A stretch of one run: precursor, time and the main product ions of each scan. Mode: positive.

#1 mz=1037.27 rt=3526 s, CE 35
m/e	norm. int.
1017.039	356
1008.292	186
999.696	368
967.325	395
959.248	1000
950.007	104
939.426	161
936.645	160
934.841	380
891.475	193
693.541	519
544.973	243
456.279	100

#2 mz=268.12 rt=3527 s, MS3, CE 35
m/e	norm. int.
252.147	56
212.154	1000
184.040	14

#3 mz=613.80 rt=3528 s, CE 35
m/e	norm. int.
595.388	1000
576.853	578
483.231	344
471.733	672
460.184	413
429.142	213
378.933	257
235.262	182

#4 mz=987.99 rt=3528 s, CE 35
m/e	norm. int.
962.896	160
949.459	593
942.851	304
917.718	69
909.602	83
908.513	1000
874.002	113
864.338	134
821.038	116
782.988	106
742.516	135
737.689	205
724.466	141
719.791	229
686.922	243
618.230	153
586.580	134
565.622	250

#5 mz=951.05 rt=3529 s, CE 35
m/e	norm. int.
932.172	101
916.641	80
909.429	1000
903.304	142
902.565	62
886.169	149
871.549	221
868.785	101
848.049	608
838.351	61
830.565	106
772.643	110
752.595	296
729.707	59
693.415	77
518.077	92
470.744	251
278.078	47

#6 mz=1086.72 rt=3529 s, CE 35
m/e	norm. int.
1070.141	1000
1068.629	64
953.272	184
873.525	201
745.020	352

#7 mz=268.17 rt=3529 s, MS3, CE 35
m/e	norm. int.
252.238	65
212.050	1000

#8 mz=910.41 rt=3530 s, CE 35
m/e	norm. int.
898.747	155
895.657	128
893.713	148
891.162	375
890.067	178
865.182	1000
838.309	87
354.820	105

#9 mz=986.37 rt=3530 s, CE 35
m/e	norm. int.
970.790	240
969.632	643
968.137	1000
966.269	141
964.687	170
960.479	181
954.562	140
947.204	300
936.775	329
935.103	136
932.005	179
921.246	136
868.341	135
825.787	266
792.599	375
743.606	195
632.727	139
576.649	141

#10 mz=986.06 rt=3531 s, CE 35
m/e	norm. int.
965.945	1000
963.162	181
948.758	729
921.774	151
903.580	348
885.429	481
871.955	577
856.407	396
844.333	284
748.612	201
742.555	454
731.845	194
720.241	234
647.543	226
610.401	395
550.608	180
512.487	217
421.090	255

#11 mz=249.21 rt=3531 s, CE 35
m/e	norm. int.
231.013	175
207.156	13
205.762	11
204.158	15
199.951	15
193.245	27
175.184	97
172.909	1000
149.156	13
133.100	45
117.062	42
114.872	178
108.876	13

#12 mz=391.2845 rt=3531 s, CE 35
m/e	norm. int.
364.365	84
357.127	238
354.367	226
343.957	163
343.021	494
318.219	161
304.223	241
279.968	559
279.042	152
198.953	199
181.781	130
169.152	88
167.011	529
151.130	83
150.070	706
148.969	1000
142.924	114
126.977	155

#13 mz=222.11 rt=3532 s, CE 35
m/e	norm. int.
204.046	66
179.018	15
146.972	1000

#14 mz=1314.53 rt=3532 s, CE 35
m/e	norm. int.
898.719	490
432.150	1000
393.153	445

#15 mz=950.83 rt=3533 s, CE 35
m/e	norm. int.
934.735	885
933.760	311
929.136	263
924.637	1000
883.010	251
878.576	855
875.817	272
764.836	764
737.023	294
431.107	362

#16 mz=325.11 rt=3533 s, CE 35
m/e	norm. int.
307.221	217
288.922	117
279.025	11
271.165	15
269.153	1000
268.104	976
253.055	20
213.215	14
211.966	47
192.947	19
156.863	19

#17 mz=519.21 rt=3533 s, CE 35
m/e	norm. int.
501.357	928
500.305	1000
476.772	435
475.096	312
440.703	148
436.477	271
431.197	546
419.284	230
335.201	505

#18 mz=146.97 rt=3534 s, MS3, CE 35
m/e	norm. int.
137.069	189
118.907	1000
117.166	359
91.212	122

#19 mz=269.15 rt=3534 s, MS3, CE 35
m/e	norm. int.
253.346	171
213.167	1000
212.066	527
183.870	23
121.070	21
120.004	21

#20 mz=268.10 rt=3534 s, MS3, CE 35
m/e	norm. int.
252.133	81
212.038	1000
184.082	17

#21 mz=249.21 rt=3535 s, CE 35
m/e	norm. int.
232.189	17
231.101	295
207.930	36
205.089	21
203.115	10
193.132	80
189.228	12
174.887	55
172.918	1000
114.896	245

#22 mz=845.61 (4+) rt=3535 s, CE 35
m/e	norm. int.
1998.257	243
1997.169	210
1993.710	92
1992.719	1000
1986.236	147
1981.979	105
1980.599	406
1979.533	354
1977.692	74
1970.758	50
1967.844	60
1961.106	87
1956.794	52
1955.280	54
1916.096	151
1912.157	67
1889.486	124
1886.576	71

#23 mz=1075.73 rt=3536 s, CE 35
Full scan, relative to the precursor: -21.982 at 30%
m/e	norm. int.
952.962	631
884.435	1000
673.636	999

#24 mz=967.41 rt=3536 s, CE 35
m/e	norm. int.
953.833	265
953.163	264
952.087	768
939.887	133
937.544	225
663.720	1000

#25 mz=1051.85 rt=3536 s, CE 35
m/e	norm. int.
977.388	1000
883.544	656
856.067	712
481.878	718

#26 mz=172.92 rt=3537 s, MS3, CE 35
m/e	norm. int.
119.216	225
116.680	1000
114.445	778
98.765	442
58.931	448

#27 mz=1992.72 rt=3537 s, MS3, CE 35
m/e	norm. int.
1989.655	165
1987.326	145
1985.045	139
1981.263	183
1979.744	130
1977.015	282
1975.969	396
1974.940	352
1973.901	1000
1966.954	252
1962.984	224
1959.022	93
1954.257	159
1947.286	325
1938.364	94
1934.738	145
1801.811	84
1759.071	183

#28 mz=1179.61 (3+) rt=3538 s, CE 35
m/e	norm. int.
1999.099	146
1997.016	362
1995.953	112
1989.611	112
1986.369	378
1985.360	143
1979.562	99
1976.556	142
1974.168	282
1969.326	93
1967.946	1000
1967.149	119
1965.468	125
1935.598	95
1929.343	542
1901.208	227
1872.428	114
1105.843	133

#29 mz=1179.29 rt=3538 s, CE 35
m/e	norm. int.
1146.497	744
1145.094	688
1141.500	1000
1127.707	265
1118.807	635
1115.524	221
1112.585	239
1106.311	674
1105.198	434
1058.222	672
1034.356	232
984.307	445
963.515	278
953.738	449
768.032	422
682.281	389
635.315	392
616.620	277

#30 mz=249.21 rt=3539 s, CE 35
m/e	norm. int.
232.143	12
231.036	378
213.121	33
203.075	24
193.049	34
191.203	67
174.987	130
172.918	1000
159.209	29
149.160	17
147.131	15
135.168	15
116.947	110
100.971	36

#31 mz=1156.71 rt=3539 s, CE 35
m/e	norm. int.
988.026	322
904.150	517
702.378	504
668.385	393
658.528	464
614.476	332
590.079	1000

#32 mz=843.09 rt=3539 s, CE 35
m/e	norm. int.
830.923	1000

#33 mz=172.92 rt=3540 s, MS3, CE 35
m/e	norm. int.
116.904	1000
114.424	545
59.228	724

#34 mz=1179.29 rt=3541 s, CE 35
m/e	norm. int.
1166.874	219
1164.121	238
1149.272	245
1143.823	392
1141.219	287
1134.418	205
1128.995	444
1112.456	234
1105.578	643
1074.323	477
1067.942	321
1059.306	1000
1052.887	374
1020.342	495
977.875	216
747.424	358
692.399	255
409.490	604

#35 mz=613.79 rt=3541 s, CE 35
m/e	norm. int.
596.134	635
577.396	137
568.617	1000
567.938	349
553.055	334
515.424	74
452.302	403
450.665	219
441.477	107
426.087	493
411.482	263
397.053	247
358.402	143
238.046	186

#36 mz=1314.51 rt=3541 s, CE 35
m/e	norm. int.
1297.260	125
1295.841	139
1288.764	874
1266.981	226
1243.353	1000
1236.328	531
1109.784	279
1012.039	46
921.748	235
900.030	116
523.833	258
441.291	45
354.978	116

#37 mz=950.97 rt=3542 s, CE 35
m/e	norm. int.
927.152	53
924.888	1000
907.554	47
895.385	85
865.359	227
852.430	99
777.579	67
711.376	90
691.147	35
616.804	114

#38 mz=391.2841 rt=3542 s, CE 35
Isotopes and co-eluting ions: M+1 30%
m/e	norm. int.
374.239	1000
361.662	78
360.886	154
357.169	94
350.183	114
343.128	174
333.222	95
280.128	164
267.211	109
261.320	125
239.237	123
225.030	88
183.056	78
166.987	293
161.034	142
150.038	210
149.028	717
112.885	113

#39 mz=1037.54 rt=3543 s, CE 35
m/e	norm. int.
1014.797	790
998.554	132
996.507	370
993.901	718
990.048	379
983.695	139
940.015	170
897.236	315
869.407	1000
866.571	955
794.879	261

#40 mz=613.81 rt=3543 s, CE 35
m/e	norm. int.
604.844	193
596.250	723
595.109	1000
578.891	852
568.284	674
548.488	230
533.919	232
526.671	142
495.543	878
482.190	250
479.054	765
461.282	257
397.333	505
385.147	356
277.100	251
270.921	472
238.844	200

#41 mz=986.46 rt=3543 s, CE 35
m/e	norm. int.
969.144	1000
955.032	181
950.149	305
944.416	171
921.915	279
909.868	324
902.121	420
864.750	130
825.865	292
754.851	312
743.903	125
742.691	846
713.677	358
701.063	191
685.226	188
683.630	244
661.460	135
647.528	444

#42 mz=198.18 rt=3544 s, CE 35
m/e	norm. int.
181.129	112
180.032	372
163.153	205
152.107	111
139.089	214
127.945	174
121.047	442
114.023	185
110.930	593
106.967	379
100.033	231
96.980	1000
94.924	285
92.999	214
85.872	247
83.016	664
80.887	387
71.001	94

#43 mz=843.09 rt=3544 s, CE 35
m/e	norm. int.
824.890	259
728.481	109
610.313	316
609.625	155
601.918	201
502.294	382
485.592	1000

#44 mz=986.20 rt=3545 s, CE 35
m/e	norm. int.
969.745	359
968.079	145
966.900	741
965.531	1000
960.161	621
957.484	312
956.750	137
955.866	259
946.929	219
942.165	289
941.117	531
896.554	144
792.097	230
787.609	122
786.351	395
754.071	122
667.406	125
547.874	128

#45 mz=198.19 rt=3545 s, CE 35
m/e	norm. int.
163.161	392
156.156	534
135.180	261
128.073	615
125.088	403
121.007	488
111.011	628
108.934	257
107.021	782
99.963	230
96.960	863
95.036	515
92.971	366
85.944	306
82.894	1000
71.962	302
70.966	331
68.955	321

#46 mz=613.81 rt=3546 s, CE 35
m/e	norm. int.
596.628	507
595.410	451
581.915	263
569.538	511
568.202	512
560.124	516
555.451	356
552.266	356
541.644	1000
533.995	503
525.354	843
515.362	245
501.167	523
477.519	271
437.510	427
403.466	192
358.200	227
298.044	373

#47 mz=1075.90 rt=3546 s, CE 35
m/e	norm. int.
1060.819	526
983.180	196
981.887	1000
947.630	544
898.631	187
890.306	120
854.263	503
792.632	477
743.134	809
725.284	998
686.588	208
625.538	104
422.270	244

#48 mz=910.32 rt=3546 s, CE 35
m/e	norm. int.
899.706	38
897.710	206
856.014	33
854.428	88
817.770	24
811.593	89
787.703	97
771.451	1000
754.217	67
748.675	27
731.526	85
714.674	24
668.384	73
645.287	207
625.304	46
609.201	73

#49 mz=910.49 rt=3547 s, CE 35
m/e	norm. int.
897.922	140
897.043	427
893.685	745
892.302	35
888.764	1000
872.868	51
852.844	80
812.334	203
799.051	101
742.556	219
690.184	53
643.615	650
599.945	47
577.144	288

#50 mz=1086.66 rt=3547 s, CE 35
m/e	norm. int.
670.722	519
551.949	1000

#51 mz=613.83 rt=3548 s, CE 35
m/e	norm. int.
595.971	1000
586.566	608
569.908	192
533.199	231
508.223	169
447.921	389
405.311	363
376.088	116
349.261	103
292.127	260

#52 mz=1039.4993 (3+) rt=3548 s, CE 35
m/e	norm. int.
1999.579	63
1997.919	327
1996.270	178
1990.775	85
1981.354	124
1980.690	203
1979.339	85
1976.926	124
1965.002	579
1955.040	56
1949.512	111
1903.730	67
1901.317	67
1897.524	1000
1896.853	69
1889.842	115
1374.659	74
1007.685	61

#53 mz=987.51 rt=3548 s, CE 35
m/e	norm. int.
973.380	571
971.365	894
959.580	264
951.502	119
933.446	87
920.361	103
898.389	1000
870.860	359
850.647	206
824.667	132
754.267	652
742.496	264
715.541	56
699.687	413
655.943	79

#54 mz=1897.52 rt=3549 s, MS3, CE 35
m/e	norm. int.
1894.574	49
1893.396	1000
1890.097	64
1888.828	107
1877.865	502
1876.810	917
1874.442	87
1862.840	51
1856.997	52
1850.074	55
1834.447	440
1825.527	78
1817.760	52
1799.830	512
1761.721	50
1758.075	921
1668.611	116
591.309	68

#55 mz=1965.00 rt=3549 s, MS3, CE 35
m/e	norm. int.
1959.127	73
1955.294	75
1953.899	149
1951.953	44
1951.053	303
1948.304	78
1938.729	91
1937.425	120
1935.031	42
1932.609	43
1928.641	375
1927.557	49
1915.623	125
1912.741	96
1911.253	1000
1881.075	484
1848.387	50
1774.095	50

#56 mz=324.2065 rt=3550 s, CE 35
m/e	norm. int.
268.152	1000
212.126	31

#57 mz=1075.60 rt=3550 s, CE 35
m/e	norm. int.
1029.948	689
1015.838	1000
898.625	98
835.034	92

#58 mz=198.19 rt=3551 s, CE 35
m/e	norm. int.
179.986	325
156.970	102
156.147	100
135.098	215
127.994	251
124.954	247
121.044	126
114.093	139
109.032	156
107.015	283
100.047	95
97.033	774
95.002	314
85.998	174
82.976	1000
78.872	129
71.990	93
68.905	261

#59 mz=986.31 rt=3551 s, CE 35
m/e	norm. int.
960.584	507
959.313	1000
948.362	917
946.274	352
940.971	354
915.246	342
898.918	326
864.590	271
856.865	374
842.240	441
826.225	306
754.110	261
742.234	268
678.747	228
632.976	274
547.898	518
541.326	319
515.340	403

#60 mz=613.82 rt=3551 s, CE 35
m/e	norm. int.
595.337	455
594.260	204
578.577	1000
566.697	148
479.341	454
429.220	405
307.169	102
305.166	415
261.087	145
215.043	588

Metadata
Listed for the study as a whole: food metagenome, blank sample
Instrument: LTQ-FT (Thermo Fisher Scientific)
Run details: food: Liquid milk; organism: food metagenome
Dataset: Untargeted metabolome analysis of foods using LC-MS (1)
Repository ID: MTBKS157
